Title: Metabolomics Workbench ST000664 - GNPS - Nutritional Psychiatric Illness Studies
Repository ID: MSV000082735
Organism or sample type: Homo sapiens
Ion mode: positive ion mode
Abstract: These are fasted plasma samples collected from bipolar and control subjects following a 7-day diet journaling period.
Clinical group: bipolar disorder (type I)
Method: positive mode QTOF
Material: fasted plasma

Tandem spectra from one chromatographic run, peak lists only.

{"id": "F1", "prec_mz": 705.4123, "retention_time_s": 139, "mz": [184.074,217.018,448.990,455.135,511.197,511.354,705.416], "rel": [5,35,7,27,100,6,71]}

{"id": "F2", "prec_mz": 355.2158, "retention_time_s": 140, "mz": [295.193,296.198,313.206,355.219], "rel": [100,3,20,12]}

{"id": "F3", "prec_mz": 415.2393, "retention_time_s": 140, "mz": [295.194,313.204,355.217,373.230], "rel": [100,22,23,4]}

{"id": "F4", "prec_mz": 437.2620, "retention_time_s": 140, "mz": [59.063,195.033,295.190,295.202,377.130,377.195,395.205,437.263], "rel": [10,4,20,8,3,100,21,15]}

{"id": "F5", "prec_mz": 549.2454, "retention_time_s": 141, "mz": [119.087,232.980,250.991,293.002,311.014,489.220,507.241,532.266], "rel": [3,21,7,9,5,100,4,8]}

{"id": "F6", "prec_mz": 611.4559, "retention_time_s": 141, "mz": [295.195,313.204,331.212,355.218,355.260,404.359,490.228,491.218,551.437,569.449,576.476,594.467], "rel": [100,20,3,14,5,4,3,4,77,9,4,5]}

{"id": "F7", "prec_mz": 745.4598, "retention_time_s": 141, "mz": [232.984,250.999,294.999,489.220,489.313,507.238,649.402,685.248], "rel": [20,9,4,100,5,7,5,11]}

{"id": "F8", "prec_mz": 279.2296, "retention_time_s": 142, "mz": [54.990,98.976,121.028,149.023,158.996,159.034,171.035,173.055,177.043,183.039,201.046,205.084,219.017,219.055,219.090,279.231], "rel": [5,72,5,100,56,27,7,8,7,4,89,7,7,16,7,13]}

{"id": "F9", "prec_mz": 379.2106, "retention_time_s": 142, "mz": [71.092,121.028,149.022,165.067,195.033,214.952,217.004,217.018,232.071,249.051,249.069,256.998,295.195,319.214,379.205], "rel": [9,6,100,4,6,35,16,52,17,39,22,9,19,15,84]}

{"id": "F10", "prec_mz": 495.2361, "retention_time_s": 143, "mz": [217.017,238.999,259.061,301.209,301.226,437.190,495.233], "rel": [38,100,4,7,14,11,83]}

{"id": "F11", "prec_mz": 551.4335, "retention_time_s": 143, "mz": [59.063,184.071,195.035,295.193,313.206,491.215,491.223,491.234,534.285], "rel": [6,3,3,100,22,5,5,7,5]}

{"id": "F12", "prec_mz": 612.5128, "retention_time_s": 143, "mz": [263.234,279.231,281.246,295.192,296.196,297.237,313.198,375.361,391.355,399.325,405.369,417.350,435.333,435.354,445.370,487.053,492.220,552.436,559.470,577.480,595.494,612.519], "rel": [7,15,4,9,13,7,5,11,19,5,9,10,9,10,6,5,5,13,59,100,70,20]}

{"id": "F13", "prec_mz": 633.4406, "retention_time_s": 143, "mz": [195.036,377.192,453.165,469.119,513.117,573.411,591.417,633.439], "rel": [7,12,6,7,3,100,23,69]}

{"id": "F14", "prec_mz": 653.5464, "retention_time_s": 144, "mz": [59.063,217.019,295.191,296.183,354.988,396.996,397.294,489.222,511.207,552.422,552.448,570.446,593.205,593.362,653.548], "rel": [17,1,3,3,1,2,7,10,6,3,6,3,13,3,100]}

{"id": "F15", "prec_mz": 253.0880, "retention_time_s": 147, "mz": [59.063,116.968,134.978,195.036,253.091], "rel": [42,68,6,100,8]}

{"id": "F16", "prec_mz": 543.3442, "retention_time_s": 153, "mz": [86.098,104.106,162.943,184.074,238.999,240.095,311.292,316.946,341.300,349.278,395.181,403.195,413.184,459.209,484.259,490.421,501.199,504.804,506.294,506.355,513.808,543.343], "rel": [2,10,3,4,3,2,1,2,2,1,5,1,1,1,2,1,1,4,3,13,4,100]}

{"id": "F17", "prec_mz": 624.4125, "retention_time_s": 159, "mz": [59.062,162.943,219.177,295.107,296.939,341.967,503.243,504.223,504.245,504.299,506.281,520.285,525.382,562.314,564.305,565.273,606.410,624.413], "rel": [24,2,8,3,4,3,4,4,4,8,22,2,4,56,9,12,13,100]}

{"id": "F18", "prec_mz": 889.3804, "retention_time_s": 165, "mz": [59.063,195.036,253.089,695.357,889.391], "rel": [9,26,100,31,32]}

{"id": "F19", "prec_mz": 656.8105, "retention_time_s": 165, "mz": [337.024,525.181,526.182,527.184,581.241,582.249,583.247,637.304,639.310,640.314,654.331,656.809], "rel": [3,6,5,8,21,10,43,56,100,9,7,13]}

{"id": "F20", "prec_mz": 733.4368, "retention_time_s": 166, "mz": [59.064,97.077,184.075,659.278,659.312,660.286,733.442], "rel": [3,21,2,2,1,5,100]}

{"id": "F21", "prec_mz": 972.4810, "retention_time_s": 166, "mz": [581.240,637.303,654.328,972.479], "rel": [16,100,25,20]}

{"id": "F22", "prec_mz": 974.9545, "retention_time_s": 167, "mz": [581.240,637.304,638.297,638.321,639.297,639.328,654.327,659.282,660.288,974.960], "rel": [18,100,11,3,9,8,20,67,5,52]}

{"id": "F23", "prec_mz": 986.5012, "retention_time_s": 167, "mz": [637.301,637.348,638.308,638.326,655.336,656.310,659.284,675.263,682.342,682.374,792.196,986.507], "rel": [100,6,3,6,12,3,16,6,19,49,27,31]}

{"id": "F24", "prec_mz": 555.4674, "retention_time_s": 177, "mz": [59.062,207.025,208.031,223.066,224.064,266.997,267.999,281.050,282.044,282.058,298.084,355.071,356.068,371.102,372.100,390.971,446.121,497.337,497.369,538.149,538.446,555.466], "rel": [16,4,8,21,17,19,16,14,4,6,4,24,50,37,64,8,4,4,4,13,4,100]}

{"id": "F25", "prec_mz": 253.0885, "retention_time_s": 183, "mz": [59.063,116.968,134.979,195.036,253.091], "rel": [41,71,6,100,9]}

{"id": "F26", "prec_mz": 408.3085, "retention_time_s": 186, "mz": [81.018,94.026,136.073,149.022,150.087,164.103,178.118,192.134,195.121,206.151,220.166,221.173,222.182,248.160,249.170,250.178,266.171,294.165,362.302,391.335,406.291,408.307], "rel": [11,5,3,3,6,7,7,5,5,8,8,65,7,7,5,100,34,4,21,4,23,77]}

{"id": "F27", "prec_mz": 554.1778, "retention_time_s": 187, "mz": [207.032,223.064,266.998,281.049,297.078,341.018,355.068,371.101,537.139,554.175], "rel": [10,27,25,23,9,5,68,100,7,22]}

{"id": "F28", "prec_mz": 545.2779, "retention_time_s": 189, "mz": [144.945,165.025,183.041,229.002,272.053,379.116,435.139,435.171,485.287,545.274], "rel": [4,4,22,53,3,12,6,100,5,56]}

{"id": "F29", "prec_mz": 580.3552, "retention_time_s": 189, "mz": [116.969,195.036,580.348], "rel": [11,100,14]}

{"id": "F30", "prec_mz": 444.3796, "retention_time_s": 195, "mz": [59.062,100.113,250.173,309.209,310.213,311.303,323.226,324.229,327.222,328.222,341.233,342.238,383.245,384.248,402.257,444.380], "rel": [44,7,6,13,33,5,30,100,4,10,9,24,6,33,5,76]}

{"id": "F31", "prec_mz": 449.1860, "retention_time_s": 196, "mz": [104.993,117.009,129.008,147.019,147.078,149.039,195.036,210.992,211.057,243.017,315.213,323.163,353.195,356.067,361.086,361.105,367.277,387.147,389.259,407.262,417.160,449.181], "rel": [5,16,3,12,3,3,4,2,3,39,5,3,3,6,3,5,58,4,17,4,8,100]}

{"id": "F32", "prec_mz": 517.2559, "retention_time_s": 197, "mz": [146.872,148.891,232.982,250.991,269.010,323.223,517.253], "rel": [5,5,29,6,1,1,100]}

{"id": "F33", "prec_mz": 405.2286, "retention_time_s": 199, "mz": [59.065,81.068,83.085,137.131,195.032,195.042,217.019,229.202,230.200,327.276,345.202,345.228,370.301,405.229], "rel": [3,1,1,1,7,6,1,1,4,3,6,3,5,100]}

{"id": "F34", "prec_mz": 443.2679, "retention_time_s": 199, "mz": [309.210,323.225,324.225,327.225,341.238,383.248], "rel": [28,100,5,6,26,33]}

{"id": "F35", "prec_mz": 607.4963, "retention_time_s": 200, "mz": [205.062,217.023,323.226,341.236,413.267,607.499], "rel": [5,6,100,19,7,62]}

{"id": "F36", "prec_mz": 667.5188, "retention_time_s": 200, "mz": [309.206,323.151,323.226,324.233,327.218,341.232,341.252,365.242,383.253,607.495,625.527,650.313,667.512], "rel": [30,2,68,5,6,17,4,5,15,48,2,3,100]}

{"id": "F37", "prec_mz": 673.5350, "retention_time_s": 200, "mz": [329.242,367.279,389.265,560.053,613.503,673.530], "rel": [100,13,9,4,14,59]}

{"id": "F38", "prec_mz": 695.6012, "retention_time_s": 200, "mz": [59.062,184.074,217.016,351.309,411.040,580.542,635.491,695.605], "rel": [13,4,24,100,38,31,15,24]}

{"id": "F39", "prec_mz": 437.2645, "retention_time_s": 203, "mz": [59.063,135.114,195.036,243.089,243.116,256.964,274.982,304.892,316.985,335.037,368.287,377.073,377.180,437.265], "rel": [76,4,7,4,5,51,6,6,4,13,7,9,9,100]}

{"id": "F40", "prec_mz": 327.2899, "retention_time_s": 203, "mz": [57.071,69.072,77.039,95.082,97.101,98.984,100.112,152.061,153.067,215.026,228.090,229.099,233.041,251.034,327.289], "rel": [2,3,2,3,1,2,1,10,10,35,8,8,10,19,100]}

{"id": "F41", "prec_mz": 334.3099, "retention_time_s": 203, "mz": [67.057,69.074,79.054,81.071,95.083,95.088,95.096,109.099,123.119,137.134,147.118,149.128,149.136,191.176,198.185,226.211,289.294,317.287,334.306], "rel": [9,3,5,17,3,3,3,7,3,8,5,4,4,3,3,3,3,76,100]}

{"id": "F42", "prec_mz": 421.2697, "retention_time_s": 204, "mz": [113.001,113.013,169.025,198.958,257.005,274.998,300.989,338.966,376.267,421.269], "rel": [37,8,100,14,12,33,17,9,7,60]}

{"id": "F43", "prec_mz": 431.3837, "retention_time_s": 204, "mz": [116.967,121.109,131.081,134.977,161.033,163.147,175.145,181.156,195.037,211.171,227.159,227.171,228.199,237.082,244.191,244.206,244.252,431.383], "rel": [16,3,2,4,8,8,8,4,49,3,4,3,9,74,3,4,9,100]}

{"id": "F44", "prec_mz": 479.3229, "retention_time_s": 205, "mz": [59.062,195.037,285.076,323.227,479.321], "rel": [30,6,2,5,100]}

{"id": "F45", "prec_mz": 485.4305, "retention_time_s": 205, "mz": [55.058,100.114,232.983,323.224,324.243,425.228,444.263], "rel": [6,100,6,7,42,32,33]}

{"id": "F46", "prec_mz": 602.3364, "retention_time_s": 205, "mz": [81.019,166.023,217.017,217.030,219.175,220.167,221.169,250.182,266.171,393.926,408.302,416.242,482.233,602.333], "rel": [6,6,16,6,13,13,39,19,9,9,28,9,5,100]}

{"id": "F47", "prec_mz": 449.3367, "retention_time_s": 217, "mz": [59.062,195.034,243.021,356.070,449.333], "rel": [89,7,7,4,100]}

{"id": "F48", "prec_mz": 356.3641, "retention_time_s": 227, "mz": [59.063,161.095,195.040,253.141,321.271,339.171,356.365], "rel": [100,13,5,12,3,3,52]}

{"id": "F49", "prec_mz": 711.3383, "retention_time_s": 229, "mz": [59.062,711.336], "rel": [11,100]}

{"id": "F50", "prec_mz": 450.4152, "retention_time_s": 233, "mz": [59.064,89.061,133.087,151.096,329.297,341.057,347.314,415.347,433.207,433.384,450.410], "rel": [14,8,7,19,4,4,100,5,4,36,28]}

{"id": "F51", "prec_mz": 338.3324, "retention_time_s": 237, "mz": [59.062,67.059,69.072,81.069,83.084,84.088,100.115,123.113,142.122,149.134,176.150,195.036,214.952,237.089,237.218,256.262,280.099,303.291,303.313,321.253,321.302,338.336], "rel": [3,1,4,1,6,2,2,2,3,3,1,2,2,5,4,10,23,5,5,4,30,100]}

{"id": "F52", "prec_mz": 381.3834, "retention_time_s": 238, "mz": [57.073,112.920,116.969,172.946,195.034,200.983,214.986,238.997,239.003,260.958,319.285,320.998,381.382], "rel": [10,3,7,30,9,15,5,17,17,32,18,53,100]}

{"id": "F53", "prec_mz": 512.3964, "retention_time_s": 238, "mz": [89.060,99.045,133.084,155.074,191.177,327.203,333.302,335.327,361.348,379.358,407.339,421.369,421.378,433.359,435.352,449.359,467.381,477.357,495.351,495.376], "rel": [4,6,8,12,8,89,14,11,15,34,16,28,34,12,12,18,11,100,22,32]}

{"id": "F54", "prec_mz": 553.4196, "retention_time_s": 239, "mz": [59.062,195.036,217.013,218.019,358.372,553.424], "rel": [13,9,7,2,11,100]}

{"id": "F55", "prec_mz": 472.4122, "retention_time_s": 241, "mz": [59.063,79.054,163.152,188.121,199.166,278.221,283.259,409.399,412.250,413.264,414.273,437.206,437.324,437.390,454.383,455.251,455.365,455.402], "rel": [100,4,4,9,7,11,8,74,3,81,20,10,21,16,14,25,21,4]}

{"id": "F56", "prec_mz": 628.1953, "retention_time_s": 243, "mz": [207.031,223.063,266.999,281.050,297.082,299.062,341.017,355.069,371.101,389.121,415.247,429.089,445.117,593.148,611.168,628.193], "rel": [5,24,15,20,7,4,15,76,100,3,3,13,27,5,7,52]}

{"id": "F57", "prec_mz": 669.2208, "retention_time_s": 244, "mz": [59.062,219.177,520.901,562.886,596.358,606.855,652.378,669.216], "rel": [24,2,1,2,3,3,9,100]}

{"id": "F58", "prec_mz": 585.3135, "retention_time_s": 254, "mz": [116.966,195.036,585.313], "rel": [11,100,10]}

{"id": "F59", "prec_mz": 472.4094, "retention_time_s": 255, "mz": [59.062,301.149,413.267,472.408], "rel": [39,2,41,100]}

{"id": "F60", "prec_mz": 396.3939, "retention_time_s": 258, "mz": [57.074,59.062,71.088,101.060,113.133,119.070,149.023,232.976,249.073,261.148,379.208,379.327,396.389], "rel": [3,34,6,12,5,3,100,4,15,12,31,7,31]}

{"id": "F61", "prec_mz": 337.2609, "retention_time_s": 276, "mz": [59.066,195.039,201.045,277.014,279.090,321.315,337.264], "rel": [14,27,11,11,100,6,17]}

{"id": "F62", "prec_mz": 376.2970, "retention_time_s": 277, "mz": [98.972,216.954,256.971,274.976,315.991,341.294,359.317,359.350,374.265,376.293], "rel": [2,4,15,5,12,12,23,2,5,100]}

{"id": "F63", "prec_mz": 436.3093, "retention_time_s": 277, "mz": [98.978,374.264,374.287,376.287,391.284,394.296,419.334,436.306], "rel": [2,3,2,50,2,13,2,100]}
